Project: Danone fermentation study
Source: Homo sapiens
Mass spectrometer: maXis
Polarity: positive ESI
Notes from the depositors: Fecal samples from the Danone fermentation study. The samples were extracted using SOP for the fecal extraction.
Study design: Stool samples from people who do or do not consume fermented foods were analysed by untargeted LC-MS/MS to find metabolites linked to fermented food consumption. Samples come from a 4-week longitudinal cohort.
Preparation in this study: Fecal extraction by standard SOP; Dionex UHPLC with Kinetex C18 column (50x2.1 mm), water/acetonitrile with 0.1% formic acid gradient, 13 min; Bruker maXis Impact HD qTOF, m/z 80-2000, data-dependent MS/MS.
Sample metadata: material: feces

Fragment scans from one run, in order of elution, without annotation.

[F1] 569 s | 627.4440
90.9760 45
117.0911 48
158.9661 36
198.1186 23
226.9479 100
273.1858 21
351.2475 22
352.7997 28
488.8676 28
532.2245 22
590.1895 26
624.9238 22
625.4229 22
625.5025 36

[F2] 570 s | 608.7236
87.0433 100
140.9630 46
157.1264 41
200.9495 44
226.9532 96
320.8743 38
336.9193 35
355.2432 37
417.2475 45
592.8991 41
593.7297 45
605.4058 41
606.4041 42
607.0878 47

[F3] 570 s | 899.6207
87.0437 28
226.9502 68
362.9252 13
430.9206 13
841.9133 18
850.0740 15
855.5740 14
878.5955 54
879.1028 60
879.5920 34
880.0948 16
880.2890 22
880.9442 19
899.6208 100

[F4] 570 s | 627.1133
81.0295 19
90.9797 23
117.0874 30
158.9627 27
175.1332 19
226.9494 100
228.8156 23
244.1648 33
305.8741 17
331.2311 19
352.9023 32
422.8847 18
429.2916 19
625.4835 19

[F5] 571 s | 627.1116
81.0313 30
117.0890 37
158.9642 40
186.1252 50
216.9192 30
226.9503 100
247.8305 47
267.1820 34
273.1870 42
352.8993 34
437.2863 29
438.2881 33
447.2892 54
625.5051 76

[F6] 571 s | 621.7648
117.0934 11
186.1232 11
216.9185 11
267.1776 15
348.8786 11
352.7984 17
409.7684 12
467.2984 11
488.8689 10
603.3104 12
618.4090 20
618.7397 34
619.0831 49
619.3763 100

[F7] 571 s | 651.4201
131.0338 9
216.9233 9
226.9500 23
311.9325 10
337.1039 86
338.1095 13
627.1792 9
628.0947 9
628.7648 100
629.0937 89
629.4307 56
629.7516 17
648.1019 22
648.4370 25

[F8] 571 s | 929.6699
117.0914 25
216.9203 25
226.9509 95
445.2934 29
457.8327 21
563.3627 28
679.4593 30
735.4822 22
737.5009 41
901.6155 77
902.0922 44
925.5554 22
928.1519 29
929.6678 100

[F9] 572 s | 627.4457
117.0928 26
158.9641 39
175.1304 20
186.1205 27
200.9509 21
226.9507 100
267.1782 26
271.1475 20
273.1890 23
409.7661 18
505.3288 21
608.7198 21
624.6397 20
625.5082 45

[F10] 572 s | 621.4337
117.0897 40
226.9501 35
228.8292 20
244.1695 22
247.8289 29
302.2107 18
437.2696 18
515.3255 22
618.4175 50
618.7411 38
619.0760 47
619.3652 100
619.4284 50
619.7545 19

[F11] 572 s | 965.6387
226.9488 65
320.8672 16
362.9254 14
388.8674 11
456.8359 10
931.1384 10
931.6455 100
932.1490 88
932.5800 12
932.6542 66
933.1498 28
933.6363 11
938.9904 13
961.1492 21

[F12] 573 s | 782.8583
117.0883 9
158.9650 12
226.9496 28
243.9481 8
312.2171 8
720.4955 9
762.5198 10
764.1875 35
764.5282 24
764.8590 27
779.4991 17
780.5068 9
781.2130 18
782.8591 100

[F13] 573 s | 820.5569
81.0347 11
184.8892 15
226.9527 43
362.9146 15
447.9098 10
515.8969 14
764.1933 25
764.5219 20
764.8603 12
797.5362 10
798.0478 13
816.5551 35
817.5533 18
820.5605 100

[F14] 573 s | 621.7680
117.0916 15
158.9631 14
216.9243 30
226.9505 12
284.8209 12
302.7030 11
326.8857 11
389.2509 22
573.3822 13
618.7521 16
619.0652 17
619.3651 100
619.4193 45
619.7530 18

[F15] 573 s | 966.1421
158.9625 12
200.9576 14
226.9534 62
284.8121 12
320.8671 12
354.8914 15
666.8319 12
931.4990 13
931.6488 100
932.0847 12
932.1451 97
932.6464 78
933.1392 24
933.6600 17

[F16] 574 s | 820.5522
158.9626 16
226.9502 26
243.9407 7
352.8938 5
362.9213 5
764.5284 7
764.8600 5
765.1944 10
786.0089 6
797.5377 9
816.5491 8
818.0839 6
818.5997 13
820.5456 100

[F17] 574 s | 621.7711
90.9761 15
117.0902 22
158.9673 16
216.9206 22
226.9492 31
233.1870 18
302.2083 15
352.8918 21
438.2859 13
447.2885 15
618.4388 13
618.7418 48
619.0891 16
619.3678 100

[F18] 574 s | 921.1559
158.9644 54
226.9495 100
233.1770 39
247.9318 39
565.9560 34
657.9771 38
677.9683 47
679.4503 35
789.9875 78
916.6227 61
917.1395 79
917.6168 37
918.1161 41
919.2587 35

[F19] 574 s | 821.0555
200.9515 6
216.9220 5
226.9506 15
352.8924 4
362.9251 5
420.8765 4
515.9048 5
797.5482 6
798.0553 13
817.6334 6
818.0776 10
818.5818 7
819.0751 10
821.0565 100

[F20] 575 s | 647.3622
132.9858 9
215.7966 9
226.9536 18
282.9821 10
291.2221 9
320.8668 11
337.1048 31
628.7589 64
629.0889 32
629.4282 29
629.7641 37
635.8113 8
644.4003 9
647.3668 100

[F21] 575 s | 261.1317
90.9558 2
90.9761 7
108.0877 2
147.0862 2
191.9804 1
192.0219 2
206.1191 4
220.1663 2
261.1299 100

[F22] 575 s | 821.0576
158.9660 5
226.9535 10
352.8030 4
352.8900 9
447.8996 5
764.1963 10
764.8506 6
768.5386 4
797.9505 4
798.0627 9
818.0746 9
818.5851 17
819.0873 6
821.0577 100

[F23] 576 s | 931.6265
216.9210 30
226.9501 100
389.2500 28
901.5975 37
902.1187 47
902.6045 57
907.6171 59
908.1122 36
908.6202 53
909.6215 34
928.1486 48
928.6501 69
929.1492 59
929.6766 53

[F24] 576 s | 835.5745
158.9634 19
226.9514 72
264.1805 6
331.2041 7
337.1043 6
362.9330 15
430.9073 21
498.9008 12
783.5637 6
783.8952 11
786.4995 7
832.6008 6
833.5886 14
835.5784 100

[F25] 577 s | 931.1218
87.0429 1
226.9515 7
362.9216 1
430.9135 2
563.3823 1
621.4309 2
902.0748 1
907.6149 4
908.1206 5
908.6151 3
928.1441 6
928.6408 7
929.1467 6
931.1232 100

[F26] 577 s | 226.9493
90.9767 100
97.1008 5
142.1634 2
143.9531 3
144.0880 2
144.1106 2
158.8089 3
158.9642 38
176.9766 2
185.1075 2
225.1170 3
226.9467 2

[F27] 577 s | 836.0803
157.1241 6
158.9649 13
226.9521 60
362.9260 24
430.9160 18
498.8976 6
566.8902 8
702.8543 6
783.5269 8
783.8836 9
784.2039 12
833.6069 6
834.5521 6
836.0820 100

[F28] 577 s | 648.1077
215.1480 15
216.9148 6
226.9521 11
282.1627 5
337.0649 5
337.1043 43
338.1097 8
628.3113 5
628.7562 15
629.0919 14
629.4227 8
630.4506 5
646.4374 21
648.1088 100

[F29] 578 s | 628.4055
87.0443 17
117.0895 12
216.9201 8
226.9519 27
267.1821 11
306.2094 9
362.9288 12
621.4096 11
624.6182 9
625.3997 18
625.4577 8
625.5001 14
626.4919 10
628.4106 100

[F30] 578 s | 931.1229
87.0447 3
226.9518 6
901.6008 2
902.0861 2
907.5599 1
907.6212 5
908.1165 7
908.6166 4
909.1288 2
909.6038 1
928.1421 7
928.6406 11
929.1533 7
931.1225 100

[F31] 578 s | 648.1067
158.9705 6
186.1283 8
214.8722 4
216.9204 7
226.9518 6
244.1651 5
337.1033 30
615.9628 5
628.4050 7
628.7547 12
629.0948 8
629.4205 5
646.4258 13
648.1071 100

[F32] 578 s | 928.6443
87.0437 42
216.9215 22
226.9493 50
336.9323 17
878.5858 18
879.1073 19
884.6122 23
885.1031 17
907.6126 100
908.1247 77
908.6156 83
909.1157 35
925.6223 18
928.6382 86

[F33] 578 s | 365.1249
90.9759 87
91.9787 8
129.9850 19
158.9635 56
222.8642 13
226.9498 100
227.9534 14
244.0996 7
250.8846 14
252.8723 10
283.9943 11
294.8642 8
298.9664 11
363.2411 17

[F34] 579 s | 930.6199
87.0429 2
226.9516 2
352.8951 1
362.9118 1
879.0989 1
879.5977 1
901.6045 1
907.6116 7
908.1226 9
908.6219 6
909.1142 1
928.1422 12
928.6481 10
930.6204 100

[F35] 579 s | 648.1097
117.0920 4
226.9508 10
233.1696 3
243.9378 3
337.1041 29
447.9006 4
478.0090 3
580.9701 3
628.0760 5
628.4250 4
628.7652 5
629.1008 4
646.4211 12
648.1064 100

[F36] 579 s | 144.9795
121.9659 100
123.9648 3
131.9596 12
144.9826 26

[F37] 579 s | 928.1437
81.0311 15
87.0449 30
158.9648 14
226.9497 29
878.6141 17
879.6162 18
907.5484 18
907.6210 68
908.1203 100
908.6207 70
909.0817 19
909.1710 13
924.0132 17
928.1437 56

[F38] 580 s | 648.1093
81.0319 3
117.0901 2
158.9610 3
216.9891 2
226.9493 4
337.1038 22
447.9044 2
467.3125 2
618.5156 2
628.3997 2
628.7513 3
629.0842 3
646.4167 6
648.1089 100

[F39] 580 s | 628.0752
87.0427 6
158.9650 21
216.9217 7
218.9214 5
226.9488 29
313.1868 5
317.1729 6
505.3372 7
563.3707 4
613.0706 5
624.6129 4
625.2955 4
625.5037 5
628.0787 100

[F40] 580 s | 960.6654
226.9525 24
352.8015 4
420.8828 5
430.9147 7
498.9048 7
873.0837 5
873.5925 5
930.6181 25
931.1189 33
931.6236 11
932.1336 6
957.6577 8
958.6948 7
960.6652 100

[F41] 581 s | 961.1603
158.9605 4
216.9239 5
226.9526 11
352.8976 4
488.7751 3
930.6207 19
931.1252 22
931.6205 6
932.1359 5
957.3213 3
957.9891 4
958.6860 6
959.0112 4
961.1703 100

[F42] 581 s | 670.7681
90.9757 25
158.9634 19
200.9537 27
206.1400 14
226.9548 66
227.9563 22
311.2964 16
648.1085 77
648.4447 100
648.7657 48
649.1134 33
666.9531 16
667.4312 26
667.7812 25

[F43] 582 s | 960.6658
158.9646 6
216.9260 2
226.9524 6
294.9368 2
362.9178 2
907.6146 3
930.5377 2
930.6180 18
931.1177 12
931.6285 11
932.1411 2
958.1883 4
958.6581 5
960.6693 100

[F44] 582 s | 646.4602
158.9644 41
216.9238 24
226.9522 74
247.8303 33
267.1801 30
273.1926 25
305.8693 38
325.2116 38
335.8715 24
337.1028 100
458.3100 28
545.3802 37
643.0041 49
643.4520 23

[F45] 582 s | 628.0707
87.0454 8
90.9744 7
158.9640 8
226.9183 4
226.9526 33
340.3640 6
352.8093 5
352.8961 5
362.9324 5
612.7425 6
625.5055 6
625.6345 5
626.4146 7
628.0775 100

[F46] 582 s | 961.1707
158.9641 2
226.9499 10
362.9270 3
430.9075 3
930.6232 12
931.1193 13
931.6315 6
932.1296 3
957.9978 2
958.6930 5
958.7537 3
959.1960 3
959.6533 20
961.1689 100

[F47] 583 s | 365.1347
87.0433 1
90.9760 15
158.9632 17
160.9632 1
161.0192 1
162.9997 1
184.8882 2
226.9028 1
226.9496 18
227.9556 1
229.0094 1
298.9629 2
363.2489 5
365.1349 100

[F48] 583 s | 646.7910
99.0399 47
117.0884 100
175.1303 53
176.1355 55
215.1452 64
247.8250 52
255.1559 47
337.1084 93
372.2375 61
380.2481 52
387.2374 47
467.8056 57
563.3770 93
621.4080 54

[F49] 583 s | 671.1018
158.9625 15
226.9505 45
227.9545 10
362.9171 12
385.2408 10
431.9229 10
647.7743 24
648.1166 100
648.4385 43
648.7828 51
649.1189 34
668.1264 18
668.6097 10
669.4318 97

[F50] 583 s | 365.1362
90.9763 14
101.0722 1
129.9863 1
158.9632 17
184.8907 1
226.8998 1
226.9500 21
227.9538 1
252.8780 1
299.1173 1
325.0701 1
362.9728 1
363.2475 4
365.1343 100

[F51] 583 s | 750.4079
158.9641 10
226.9470 26
331.1462 9
333.0672 9
447.9008 17
693.3473 21
694.3473 9
695.3594 16
709.2958 10
709.3803 100
710.3832 45
711.3807 73
712.3877 19
748.5060 10

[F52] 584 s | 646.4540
81.0319 40
117.0909 60
175.1331 40
186.1247 73
215.1453 38
226.9475 46
244.1655 81
247.8240 38
305.8737 33
337.1032 100
341.0484 28
390.2534 28
619.8076 28
643.4902 34

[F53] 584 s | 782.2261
87.0467 24
99.0791 24
117.0885 20
206.1548 20
226.9513 21
286.8688 22
313.2003 18
438.7835 21
496.3358 20
737.5008 17
764.1714 16
764.5332 33
779.5146 100
780.0057 19

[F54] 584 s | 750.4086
226.9513 11
243.9366 9
693.3525 11
694.3477 5
695.3475 9
709.3784 100
710.3321 7
710.3851 48
711.3824 51
712.3818 8
725.4755 5
747.4946 7
748.4875 10
748.5349 5

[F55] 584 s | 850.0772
158.9617 10
226.9505 30
327.1789 7
362.9243 11
805.5118 9
814.5439 7
815.0408 10
815.5402 7
820.5524 7
826.5778 8
846.5637 8
847.0986 15
847.5851 7
850.0756 100

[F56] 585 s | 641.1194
158.9647 38
226.9503 37
247.8328 37
255.1562 25
267.1811 20
389.2545 24
438.2945 25
467.8049 26
637.7534 22
638.0920 50
638.4282 100
638.7488 20
639.1077 30
639.4446 26

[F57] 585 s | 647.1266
99.0821 24
243.9422 26
247.8282 30
294.9389 18
337.1038 100
338.1062 33
409.2670 19
467.3177 19
496.3307 20
611.3973 28
633.9287 19
643.9051 22
644.5906 26
645.5433 19

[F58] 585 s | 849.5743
81.0313 9
200.9486 5
226.9528 38
430.9220 6
805.5237 7
826.5769 10
827.0735 16
829.0656 5
845.5807 8
846.9238 5
847.0644 8
847.1030 10
847.5883 10
849.5735 100

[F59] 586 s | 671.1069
226.9505 24
294.9417 9
311.2905 9
647.4308 10
648.1055 72
648.4374 100
648.7817 68
649.1156 39
649.4473 9
667.4501 20
667.7863 17
668.1025 10
668.4348 10
669.4350 69

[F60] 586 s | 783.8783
87.0433 2
175.1335 3
226.9520 4
325.2216 2
362.9199 1
467.3073 2
621.4155 2
679.4650 2
762.5158 2
781.5500 2
781.8969 5
782.2178 7
782.2946 2
783.8754 100

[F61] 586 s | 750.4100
219.0938 4
226.9513 12
331.1432 4
471.1570 5
473.1659 3
693.3474 11
694.3577 6
695.3535 6
709.3796 100
710.2517 3
710.3881 44
711.3195 4
711.3791 52
712.3839 15

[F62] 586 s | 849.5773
157.1240 4
158.9648 6
226.9523 25
294.9400 4
631.4806 4
769.5176 8
806.5209 4
826.5384 4
826.5787 7
827.0702 6
845.9316 5
847.1063 4
847.5809 7
849.5803 100

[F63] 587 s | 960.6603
87.0444 2
226.9549 3
930.6069 2
936.6398 4
937.1453 3
937.6449 2
938.1532 1
957.1701 2
957.6633 4
958.0126 1
958.1851 5
958.6786 3
959.0283 1
960.6629 100

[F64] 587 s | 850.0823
226.9544 28
243.9353 4
252.8737 5
430.9205 6
683.0415 4
808.0030 3
814.5402 5
820.5609 5
827.0941 6
846.9092 5
847.1055 7
847.5825 14
848.0977 4
850.0776 100

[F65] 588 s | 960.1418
158.9604 2
226.9514 9
794.5338 2
930.6108 2
936.6392 5
937.1425 6
937.6376 4
956.6315 2
957.1620 11
957.6635 10
958.1105 2
958.1892 9
958.3214 6
960.1451 100

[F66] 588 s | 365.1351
90.9753 6
124.0715 1
158.9637 12
160.9663 1
162.9914 1
182.8947 1
184.8879 2
226.9525 14
227.9536 2
243.0945 1
294.9374 1
330.0657 1
363.2442 4
365.1358 100

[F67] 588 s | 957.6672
87.0455 49
117.0872 17
203.1242 21
226.9529 85
271.1199 18
313.1925 21
362.9268 34
738.5117 20
823.5418 17
936.6456 72
937.1493 89
937.6450 84
938.1503 28
957.6688 100

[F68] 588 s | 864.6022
200.9536 10
226.9502 43
362.9301 23
841.9006 15
843.5936 10
860.5911 36
860.8568 10
860.9152 52
861.1445 11
861.2513 40
861.5873 14
862.2661 13
862.6134 22
864.6044 100

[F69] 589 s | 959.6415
87.0452 4
226.9488 7
624.8502 2
899.6345 2
908.1257 2
908.6066 2
914.1592 2
930.6176 2
936.6396 6
937.1490 7
937.6356 3
957.1632 8
957.6688 11
959.6378 100

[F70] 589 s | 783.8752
87.0436 2
117.0891 2
175.1273 2
186.1258 1
226.9497 2
438.2895 2
447.2942 1
554.3803 1
554.8674 1
781.5089 1
781.8437 1
781.8926 2
782.2312 2
783.8756 100

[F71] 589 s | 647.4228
99.0814 4
117.0904 5
158.9663 4
184.8897 4
226.9484 4
244.1683 4
273.1906 5
286.8549 4
302.2117 3
337.1040 29
447.3011 6
563.3739 3
640.7748 4
647.4261 100

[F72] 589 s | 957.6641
87.0443 52
90.9762 17
158.9637 31
216.9226 17
226.9492 58
533.3247 24
907.6008 21
922.6547 16
936.6323 77
937.1329 100
937.6313 49
938.1455 19
938.6408 21
957.6730 61

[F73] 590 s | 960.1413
87.0430 2
158.9636 1
226.9528 4
930.6091 2
936.6382 6
937.1342 9
937.6368 4
938.1500 1
957.1654 7
957.6606 11
957.9915 2
958.1665 6
958.3303 1
960.1409 100

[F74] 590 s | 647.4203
158.9640 3
226.9452 3
229.1405 4
273.1862 4
337.1062 20
385.2543 3
485.3462 3
632.7471 4
633.8253 3
645.7798 4
647.4236 100

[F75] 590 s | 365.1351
90.9768 18
158.9625 14
159.9620 1
184.8886 1
226.9506 10
228.9525 1
230.9913 1
231.0325 1
243.1017 1
252.8849 1
283.1723 1
362.2394 1
363.2454 1
365.1345 100

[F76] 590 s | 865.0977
158.9660 13
226.9538 38
362.9259 10
702.8577 9
783.8748 16
841.9295 8
842.2461 14
860.6046 11
860.9098 34
861.2546 16
861.6017 14
861.9236 13
863.5767 15
865.0986 100

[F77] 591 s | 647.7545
81.0319 3
175.1302 4
186.1254 4
226.9557 7
229.1434 4
247.8314 3
325.2122 3
337.1076 11
338.1098 3
379.9189 4
447.9091 3
563.3806 4
619.0070 3
647.7601 100

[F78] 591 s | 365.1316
90.9764 18
101.0744 1
158.8757 1
158.9639 15
163.0794 1
226.1624 1
226.9508 15
227.9508 1
288.1581 1
331.1912 1
335.1355 1
363.2151 1
363.2447 3
365.1357 100

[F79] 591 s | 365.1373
90.9762 17
105.0309 1
158.9646 12
159.9680 1
161.0172 2
163.0693 1
184.8849 1
226.9511 21
232.9743 1
243.0984 1
292.1966 1
294.9644 1
363.2442 3
365.1357 100

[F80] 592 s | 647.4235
81.0319 3
87.0444 7
226.9525 7
311.9328 3
325.8837 3
337.1049 31
338.1122 6
467.3133 6
487.3182 3
603.3981 2
609.5691 3
611.4104 3
632.4337 4
647.4251 100

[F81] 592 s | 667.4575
90.9776 12
158.9629 19
226.9505 70
362.9271 26
430.9149 16
474.3153 7
498.9101 9
647.4405 13
648.1057 19
648.4420 17
648.7844 7
665.4538 6
665.9506 10
667.4559 100

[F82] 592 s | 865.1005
158.9657 11
226.9504 45
362.9229 10
566.8827 8
842.2364 9
842.2716 9
860.5842 7
860.9132 17
861.2518 28
861.5951 17
862.1147 8
862.6184 8
863.5710 17
865.0990 100

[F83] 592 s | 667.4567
90.9778 6
158.9643 14
226.9501 39
227.9630 4
298.9700 3
362.9253 31
365.1354 3
430.9114 24
647.4237 8
648.1126 11
648.4414 17
648.7250 3
648.7914 8
667.4531 100

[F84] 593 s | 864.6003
158.9637 17
216.9200 6
218.9155 7
226.9499 32
337.1093 9
841.9164 7
842.2371 7
860.2518 13
860.5914 18
860.9144 27
861.2458 16
861.5799 10
862.6302 10
864.5975 100

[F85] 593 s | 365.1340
90.9765 15
129.9868 1
158.9636 14
162.9734 1
163.0045 1
226.9501 22
227.9541 3
230.9995 1
243.0959 1
252.8814 1
363.1567 1
363.2117 1
363.2472 4
365.1359 100

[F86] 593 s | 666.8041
90.9770 8
158.9634 24
226.9510 100
273.1805 9
294.9368 16
349.2105 7
362.9262 56
409.2725 9
430.9134 34
619.2386 14
648.1151 20
663.4781 8
663.7318 8
664.4537 8

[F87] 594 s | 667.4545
158.9631 5
226.9514 32
311.3027 2
362.9232 18
430.9097 5
583.0314 2
647.4264 3
647.7518 3
648.0967 4
648.7746 2
662.0686 2
665.8002 3
665.9464 4
667.4550 100

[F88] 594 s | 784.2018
117.0896 2
226.9508 4
364.2460 1
677.4457 1
679.4530 1
776.5406 2
777.5394 1
780.5601 1
781.8704 3
781.9271 1
782.1446 2
782.2263 5
782.5491 5
784.2100 100

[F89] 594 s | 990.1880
90.9750 7
158.9603 10
226.9515 29
352.8936 7
430.9068 6
936.6600 7
952.6070 5
959.6191 12
960.1540 12
960.6245 7
960.6742 10
961.1721 12
988.6769 43
990.1890 100

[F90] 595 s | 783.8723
157.1046 1
158.9647 1
226.9542 2
438.7950 1
445.2723 1
563.3826 1
737.5047 1
763.5068 1
781.5431 2
781.8877 2
782.0279 2
782.2247 3
782.3179 1
783.8741 100

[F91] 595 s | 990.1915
117.0910 4
158.9623 5
226.9516 28
284.8079 4
311.0055 4
959.6355 10
960.0255 3
960.1454 7
960.6455 8
961.1679 4
961.6807 3
988.2781 3
988.6802 25
990.1866 100
